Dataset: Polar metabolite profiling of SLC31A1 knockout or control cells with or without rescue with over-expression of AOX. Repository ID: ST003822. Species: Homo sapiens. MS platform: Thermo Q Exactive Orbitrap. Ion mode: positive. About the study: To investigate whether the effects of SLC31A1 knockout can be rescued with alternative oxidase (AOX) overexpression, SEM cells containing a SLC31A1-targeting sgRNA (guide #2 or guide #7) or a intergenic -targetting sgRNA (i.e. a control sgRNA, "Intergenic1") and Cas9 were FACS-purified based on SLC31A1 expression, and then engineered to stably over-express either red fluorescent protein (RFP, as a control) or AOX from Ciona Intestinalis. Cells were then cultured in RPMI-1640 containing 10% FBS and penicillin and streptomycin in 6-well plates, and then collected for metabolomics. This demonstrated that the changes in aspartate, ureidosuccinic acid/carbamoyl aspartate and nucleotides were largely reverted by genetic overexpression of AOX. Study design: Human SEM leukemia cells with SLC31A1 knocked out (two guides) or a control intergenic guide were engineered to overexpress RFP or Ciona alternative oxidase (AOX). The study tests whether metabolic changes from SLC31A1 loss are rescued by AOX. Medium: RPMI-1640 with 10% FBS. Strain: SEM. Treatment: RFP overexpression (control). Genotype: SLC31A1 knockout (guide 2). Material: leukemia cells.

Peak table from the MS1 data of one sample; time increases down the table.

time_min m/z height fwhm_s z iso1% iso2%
12.03 461.104 4.1e4 8 - - -
12.03 308.090 3.9e4 69 - - -
12.03 515.101 3.6e4 80 - - -
12.03 292.989 3.3e4 6 - - -
12.03 113.071 3.2e4 12 - - -
12.03 322.992 3.2e4 8 - - -
12.03 143.082 3.1e4 348 - - -
12.03 315.033 3.1e4 21 - - -
12.03 493.059 3.0e4 18 - - -
12.03 127.050 2.7e4 212 - - -
12.03 112.095 2.5e4 34 - - -
12.05 709.643 1.1e5 32 - - -
12.05 208.045 6.9e4 20 - - -
12.05 621.565 6.1e4 35 - - -
12.05 478.087 4.0e4 38 - - -
12.05 335.060 3.8e4 55 - - -
12.05 383.060 3.3e4 23 - - -
12.05 337.135 2.8e4 23 - - -
12.05 540.102 2.7e4 9 - - -
12.05 557.126 2.6e4 8 - - -
12.08 320.060 1.6e5 17 - - -
12.08 342.042 6.6e4 15 - - -
12.08 381.081 4.1e4 15 - - -
12.08 433.039 2.5e4 11 - - -
12.10 405.043 1.7e5 15 - - -
12.10 554.133 3.6e4 41 - - -
12.10 505.960 3.3e4 14 - - -
12.10 489.128 3.1e4 15 - - -
12.10 335.072 3.0e4 6 - - -
12.10 380.117 2.6e4 20 - - -
12.10 582.128 2.6e4 117 - - -
12.13 399.092 2.2e5 15 - - -
12.13 483.991 8.3e4 18 - - -
12.13 493.080 6.3e4 90 - - -
12.13 427.025 5.1e4 11 - - -
12.13 404.047 4.3e4 14 - - -
12.13 397.097 3.7e4 18 - - -
12.13 519.097 3.4e4 68 - - -
12.13 393.065 3.1e4 57 - - -
12.13 501.028 3.1e4 17 - - -
12.13 305.050 3.0e4 18 - - -
12.13 577.100 2.6e4 43 - - -
12.13 491.103 2.6e4 51 - - -
12.15 463.071 1.9e5 20 1 21 -
12.15 485.053 1.7e5 17 1 21 -
12.15 382.077 1.5e5 15 - - -
12.15 258.110 9.9e4 9 - - -
12.15 710.502 8.6e4 37 - - -
12.15 348.069 5.3e4 34 - - -
12.15 204.087 3.5e4 11 - - -
12.15 503.102 2.8e4 37 - - -
12.15 371.012 2.8e4 8 - - -
12.15 103.058 2.7e4 94 - - -
12.15 211.170 2.7e4 12 - - -
12.15 227.212 2.6e4 289 - - -
12.15 379.024 2.6e4 29 - - -
12.15 133.069 2.6e4 11 - - -
12.15 394.096 2.6e4 20 - - -
12.18 263.087 4.1e5 11 1 8 -
12.18 344.048 9.2e4 12 - - -
12.18 621.440 7.4e4 40 - - -
12.18 288.083 4.2e4 9 - - -
12.18 508.129 4.0e4 20 - - -
12.18 159.040 3.6e4 8 - - -
12.20 351.150 8.3e4 14 - - -
12.20 468.097 5.5e4 69 - - -
12.20 539.119 4.8e4 17 - - -
12.20 136.039 3.5e4 28 - - -
12.20 289.066 3.5e4 11 - - -
12.23 229.199 4.5e4 379 - - -
12.23 89.071 3.4e4 171 - - -
12.23 578.134 3.1e4 23 - - -
12.23 327.032 2.9e4 38 - - -
12.23 200.165 2.8e4 261 - - -
12.23 430.118 2.6e4 20 - - -
12.26 407.042 3.7e5 18 1 15 -
12.26 423.016 5.3e4 17 - - -
12.26 321.044 4.2e4 43 - - -
12.26 560.123 3.6e4 18 - - -
12.26 617.818 2.7e4 14 - - -
12.28 189.160 2.0e5 18 - - -
12.28 500.125 3.1e4 48 - - -
12.28 367.049 3.1e4 22 - - -
12.28 193.134 2.9e4 294 - - -
12.31 601.124 8.2e4 35 1 34 -
12.31 830.586 3.4e4 12 - - -
12.31 528.119 2.8e4 49 - - -
12.31 380.062 2.7e4 8 - - -
12.33 397.087 1.2e5 23 1 22 -
12.33 433.059 4.5e4 51 - - -
12.33 630.147 4.2e4 17 - - -
12.33 396.091 3.5e4 25 - - -
12.33 623.102 2.7e4 40 - - -
12.33 595.112 2.6e4 17 - - -
12.36 450.087 4.9e4 38 - - -
12.36 531.098 3.6e4 45 - - -
12.36 402.043 3.3e4 22 - - -
12.36 237.170 3.0e4 226 - - -
12.36 147.055 3.0e4 345 - - -
12.36 160.097 2.8e4 331 - - -
12.36 473.053 2.7e4 76 - - -
12.36 386.109 2.5e4 26 - - -
12.38 424.101 2.1e5 12 1 15 -
12.38 541.104 3.3e4 15 - - -
12.38 427.047 2.5e4 9 - - -
12.41 280.114 3.7e4 15 - - -
12.41 612.136 3.0e4 52 - - -
12.41 191.139 2.9e4 54 - - -
12.41 406.058 2.8e4 23 - - -
12.44 453.087 9.1e4 31 - - -
12.44 475.069 9.0e4 48 1 45 -
12.44 584.141 5.6e4 29 - - -
12.44 510.120 2.6e4 8 - - -
12.46 445.058 4.5e4 95 - - -
12.46 423.076 4.4e4 51 - - -
12.49 511.091 3.3e4 42 - - -
12.49 540.101 3.3e4 48 - - -
12.51 116.071 2.9e5 26 - - -
12.51 115.087 7.4e4 22 - - -
12.51 384.113 7.3e4 14 - - -
12.51 377.010 4.4e4 17 - - -
12.51 463.121 2.9e4 12 - - -
12.51 433.038 2.9e4 32 - - -
12.54 339.055 3.1e5 15 1 14 -
12.54 446.094 1.5e5 17 - - -
12.54 369.248 1.2e5 22 1 24 -
12.54 345.043 4.2e4 20 - - -
12.54 445.097 3.9e4 25 - - -
12.54 451.049 3.7e4 25 - - -
12.54 651.189 3.0e4 9 - - -
12.54 732.179 2.9e4 42 - - -
12.54 589.100 2.8e4 55 - - -
12.56 406.097 1.3e5 20 1 23 -
12.56 408.112 1.0e5 15 - - -
12.56 380.081 9.1e4 15 - - -
12.56 456.097 5.6e4 22 - - -
12.56 434.128 4.3e4 14 - - -
12.56 401.010 2.8e4 12 - - -
12.59 363.055 1.8e5 17 1 14 -
12.59 385.037 1.1e5 15 - - -
12.59 535.093 3.9e4 46 - - -
12.61 551.125 7.1e4 15 - - -
12.61 377.031 5.7e4 15 - - -
12.61 411.053 4.4e4 20 - - -
12.61 427.086 4.1e4 29 - - -
12.61 405.026 3.5e4 15 - - -
12.61 591.116 2.7e4 22 - - -
12.64 396.076 6.0e4 17 - - -
12.64 530.116 2.6e4 15 - - -
12.67 598.067 7.8e4 12 - - -
12.67 405.008 5.3e4 15 - - -
12.67 539.086 3.4e4 42 - - -
12.67 469.096 2.5e4 15 - - -
12.69 230.114 1.0e5 146 - - -
12.69 498.109 7.4e4 69 - - -
12.69 422.035 2.7e4 25 - - -
12.72 331.029 1.5e5 15 1 12 -
12.72 393.003 1.0e5 18 - - -
12.72 394.096 5.4e4 18 - - -
12.72 416.082 2.6e4 39 - - -
12.72 453.062 2.5e4 14 - - -
12.74 347.071 1.8e5 14 - - -
12.74 534.131 9.3e4 31 - - -
12.74 386.995 8.9e4 17 - - -
12.74 600.139 4.4e4 91 - - -
12.74 549.109 4.0e4 100 - - -
12.74 369.053 4.0e4 11 - - -
12.74 313.018 2.7e4 14 - - -
12.74 470.039 2.5e4 14 - - -
12.79 442.084 6.5e4 15 - - -
12.79 387.053 2.9e4 54 - - -
12.85 161.129 3.0e5 22 - - -
12.85 144.102 1.2e5 25 - - -
12.85 368.081 4.1e4 31 - - -
12.85 348.055 3.3e4 35 - - -
12.85 557.073 2.9e4 29 - - -
12.87 520.105 2.0e5 19 1 34 -
12.87 556.140 4.7e4 26 - - -
12.87 525.084 2.9e4 23 - - -
12.87 593.096 2.9e4 28 - - -
12.87 561.098 2.6e4 25 - - -
12.90 552.120 4.3e4 31 - - -
12.90 539.120 2.6e4 39 - - -
12.92 162.132 2.7e4 19 - - -
12.95 172.982 7.8e4 20 - - -
12.95 455.080 6.0e4 15 - - -
12.95 219.098 2.8e4 22 - - -
12.95 547.093 2.5e4 56 - - -
12.97 533.114 4.2e4 19 - - -
12.97 102.074 3.8e4 66 - - -
12.97 491.064 3.3e4 93 - - -
12.97 295.040 2.8e4 19 - - -
12.97 255.097 2.6e4 60 - - -
13.00 339.055 1.6e5 31 1 11 -
13.00 356.081 1.3e5 19 - - -
13.00 457.058 4.0e4 51 - - -
13.00 373.037 4.0e4 25 - - -
13.00 362.040 3.1e4 14 - - -
13.00 602.151 2.5e4 42 - - -
13.03 391.048 5.5e4 17 - - -
